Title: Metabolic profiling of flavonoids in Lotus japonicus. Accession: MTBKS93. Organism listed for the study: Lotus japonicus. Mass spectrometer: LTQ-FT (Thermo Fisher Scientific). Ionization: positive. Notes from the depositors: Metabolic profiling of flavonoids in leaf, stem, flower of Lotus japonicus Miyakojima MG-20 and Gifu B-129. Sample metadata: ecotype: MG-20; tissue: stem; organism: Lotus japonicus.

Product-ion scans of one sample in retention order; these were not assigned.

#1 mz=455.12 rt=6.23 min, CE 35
129.86 105
145.85 535
147.97 734
259.05 130
260.91 182
292.45 277
292.96 672
293.96 113
317.96 480
337.82 423
356.40 306
364.66 331
365.50 436
374.33 347
408.21 420
408.87 270
418.98 378
419.15 353
435.95 537
436.58 591
436.76 999
438.33 323

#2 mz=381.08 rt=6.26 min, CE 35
200.87 58
218.91 132
288.85 66
289.46 90
289.73 40
290.00 155
290.34 78
290.94 59
298.45 36
311.35 55
311.84 999
312.52 40
313.00 71
313.96 107
362.91 35
363.05 37

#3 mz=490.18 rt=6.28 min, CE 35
147.92 999
254.76 41
377.91 45
471.91 37

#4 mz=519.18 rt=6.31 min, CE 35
176.96 999

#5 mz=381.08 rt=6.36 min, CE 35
218.82 42
218.98 45
288.98 44
289.20 41
290.00 121
290.44 32
310.88 32
311.92 999
312.86 175
313.86 98
337.79 31
363.03 33

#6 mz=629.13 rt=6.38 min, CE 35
285.72 96
286.65 129
286.87 165
315.71 83
369.60 172
426.87 119
441.97 156
443.74 101
447.88 88
452.99 200
456.88 356
457.79 176
493.88 97
495.01 101
523.85 85
529.90 106
530.79 195
539.85 87
546.97 87
554.91 105
559.12 100
567.14 128
591.78 92
609.48 88
609.86 153
610.08 97
610.89 999
611.94 190

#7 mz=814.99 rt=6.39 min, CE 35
241.99 102
243.93 51
341.80 66
342.04 64
343.84 235
344.94 53
345.88 300
347.95 55
437.85 999
438.86 193
439.85 985
440.83 87
441.73 262
441.91 281
455.13 54
455.27 48
457.19 56
457.49 72
531.81 116
532.12 62
532.78 71
533.41 56
533.56 84
533.87 210
535.83 47
616.78 66
618.77 48
619.13 85

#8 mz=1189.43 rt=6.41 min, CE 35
527.74 120
528.02 113
660.04 205
689.83 175
690.09 199
731.19 66
748.56 62
748.89 128
806.05 103
821.85 271
822.16 291
835.70 174
836.07 190
880.97 67
894.94 99
895.17 61
910.98 151
968.02 999
968.90 112
1025.02 105
1027.10 68
1027.35 57
1039.02 117
1042.73 171
1043.01 208
1057.04 297
1170.73 109
1171.07 170

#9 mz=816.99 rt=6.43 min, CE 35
241.97 82
244.00 52
343.92 99
345.95 152
347.90 94
437.91 462
438.86 100
439.86 999
440.86 156
441.90 501
442.89 47
443.95 57
457.54 76
531.83 62
533.87 135
535.88 64
617.00 40
618.99 66

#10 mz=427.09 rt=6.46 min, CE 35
297.98 999
298.95 103

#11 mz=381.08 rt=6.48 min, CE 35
200.85 40
216.00 42
219.00 53
290.04 42
311.90 999
312.77 106
313.83 163
333.82 48
334.95 49
362.68 33

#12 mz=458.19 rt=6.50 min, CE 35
200.12 134
236.78 98
244.00 76
264.82 106
277.57 144
283.04 140
295.69 125
295.91 119
322.76 123
323.85 111
325.00 999
325.87 100
343.17 94
360.13 105
361.26 86
366.87 104
367.76 92
377.76 76
382.99 79
399.12 99
410.91 99
411.64 107
422.04 120
438.87 277
440.04 474
440.68 207
441.04 147
442.12 83

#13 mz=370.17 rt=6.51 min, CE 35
115.92 999

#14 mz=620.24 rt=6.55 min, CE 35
277.05 410
288.85 191
306.82 178
324.85 344
329.04 162
342.71 135
365.02 999
366.00 310
439.73 212
440.23 157
442.71 124
457.55 131
457.78 151
458.71 149
458.92 123
502.73 132
503.68 134
503.99 373
504.69 375
504.94 396
505.82 205
520.74 248
523.03 235
600.77 177
601.00 228
602.77 289
602.94 515
603.18 349

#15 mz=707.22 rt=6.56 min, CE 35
365.04 999
534.07 42
534.45 39
534.97 47
543.03 108
544.01 38

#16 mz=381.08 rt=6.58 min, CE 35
200.93 371
218.65 124
218.93 281
219.94 37
310.79 42
311.41 68
311.84 999
312.63 32
312.84 69
313.05 83
313.82 180
334.77 30

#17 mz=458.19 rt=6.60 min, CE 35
259.87 653
276.22 584
295.33 632
295.58 559
324.42 518
342.23 212
397.84 999

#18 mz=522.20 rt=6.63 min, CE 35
258.78 50
270.92 32
288.79 182
306.81 50
324.83 999
342.69 718
485.92 33
486.69 263
504.61 113

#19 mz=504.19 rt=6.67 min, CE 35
160.99 93
161.96 37
270.87 69
288.83 201
324.81 999
486.68 150

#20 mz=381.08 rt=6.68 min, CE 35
165.09 44
194.82 64
200.87 274
204.02 86
218.50 45
218.74 182
219.08 84
249.00 64
311.25 42
311.84 999
312.71 82
312.90 108
313.66 128
313.99 65

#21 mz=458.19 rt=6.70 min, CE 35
132.67 204
133.00 999
134.06 408
236.00 56
264.87 238
277.86 95
288.22 83
294.82 59
295.15 190
295.37 143
295.90 97
296.64 90
324.83 461
343.24 104
361.12 130
439.73 190

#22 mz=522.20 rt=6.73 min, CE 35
162.85 52
258.56 36
258.80 50
270.89 39
288.80 139
306.70 58
306.90 51
324.83 999
342.68 822
486.00 31
486.64 313
504.12 59
504.60 152

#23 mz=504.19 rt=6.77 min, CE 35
143.99 38
161.96 999
324.84 55

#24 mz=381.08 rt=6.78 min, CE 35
161.90 36
200.91 166
202.00 43
203.78 54
218.82 240
220.05 30
234.77 32
272.08 32
300.36 41
310.94 35
311.28 70
311.78 999
312.71 167
313.00 107
313.33 35
313.86 151
319.64 30
363.04 35

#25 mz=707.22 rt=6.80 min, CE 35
362.95 33
365.00 999
533.52 38
533.91 67
534.55 86
534.91 74
543.01 64

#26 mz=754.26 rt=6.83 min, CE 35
284.47 678
284.84 999
410.89 702
411.09 444
411.23 373
442.68 336
460.72 337
460.91 425
500.73 370
530.55 332
532.86 405
572.63 393
581.80 406
582.87 332
589.98 344
592.97 490
601.80 343
615.08 406
616.18 340
617.16 372
654.90 979
655.23 683
656.03 390
657.01 502
673.21 351
703.81 807
704.84 517
710.18 377

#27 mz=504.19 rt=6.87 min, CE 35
143.94 42
162.00 999
340.94 35

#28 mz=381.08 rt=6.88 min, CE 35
200.66 57
200.92 113
218.93 154
289.97 72
290.57 38
311.91 999
312.86 122
313.66 71
313.91 177
321.96 33
350.73 36
361.81 36
362.99 96

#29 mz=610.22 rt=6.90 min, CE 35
194.99 156
224.13 31
235.83 41
236.07 76
284.82 117
348.20 39
365.13 90
366.06 35
366.26 31
367.83 36
368.18 141
397.18 999
398.16 226
399.27 46
434.11 35
436.03 166
440.77 60
448.14 939
449.08 261
450.01 61
450.17 61
460.77 101
463.08 60
576.99 159
577.25 187
578.33 78
592.66 551

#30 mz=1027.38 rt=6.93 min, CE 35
365.80 114
366.06 133
425.12 33
497.99 154
512.11 36
528.04 208
586.85 90
587.14 42
644.01 109
659.94 581
673.74 142
674.04 176
719.00 157
730.82 79
731.18 41
732.87 78
749.01 161
806.00 999
846.62 33
847.19 33
863.02 182
865.00 133
865.35 49
876.68 43
877.02 99
880.94 354
894.94 258
1009.09 430
